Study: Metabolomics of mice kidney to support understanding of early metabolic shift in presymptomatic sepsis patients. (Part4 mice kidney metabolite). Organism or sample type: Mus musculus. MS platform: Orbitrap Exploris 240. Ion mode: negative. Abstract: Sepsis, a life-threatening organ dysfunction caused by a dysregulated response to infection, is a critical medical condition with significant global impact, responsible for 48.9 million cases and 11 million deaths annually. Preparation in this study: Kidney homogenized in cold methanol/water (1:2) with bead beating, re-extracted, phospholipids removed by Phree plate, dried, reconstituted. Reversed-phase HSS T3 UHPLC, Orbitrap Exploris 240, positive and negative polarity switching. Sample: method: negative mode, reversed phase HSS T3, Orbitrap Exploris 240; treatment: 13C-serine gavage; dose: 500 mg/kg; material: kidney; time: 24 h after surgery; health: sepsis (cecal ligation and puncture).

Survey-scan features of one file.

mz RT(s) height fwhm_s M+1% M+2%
490.304 379 1.9e5 3 - -
388.245 379 1.4e5 3 - -
575.250 379 1.3e5 3 - -
729.866 379 1.1e5 3 115 -
364.049 380 5.9e5 3 16 29
343.148 380 5.8e5 3 15 -
230.153 380 4.2e5 3 - -
297.143 380 4.1e5 3 - -
346.198 380 3.6e5 3 - -
370.083 380 3.2e5 3 - -
158.082 380 2.7e5 5 - -
319.052 380 2.6e5 3 - -
185.166 380 2.5e5 3 - -
512.231 380 2.4e5 4 - -
407.193 380 2.1e5 3 - -
365.130 380 2.1e5 3 - -
328.073 380 1.8e5 3 - -
354.020 380 1.6e5 3 - -
265.133 380 1.4e5 3 - -
372.083 380 1.3e5 3 - -
619.368 380 1.3e5 3 - -
345.125 380 1.2e5 3 - -
594.794 380 1.2e5 3 - -
355.028 380 1.2e5 3 - -
571.346 380 1.2e5 4 - -
292.130 380 1.0e5 3 - -
566.320 380 1.0e5 4 - -
689.399 380 1.0e5 3 - -
329.081 380 6.4e5 3 13 26
608.367 380 5.9e5 3 - -
523.314 380 4.8e5 3 - -
458.298 380 4.2e5 3 - -
428.216 380 3.0e5 3 - -
417.199 380 2.5e5 5 - -
498.341 380 2.5e5 5 25 -
357.251 380 2.4e5 3 - -
423.202 380 2.0e5 3 - -
397.068 380 1.5e5 3 - -
646.287 380 1.4e5 3 - -
480.207 380 1.4e5 4 - -
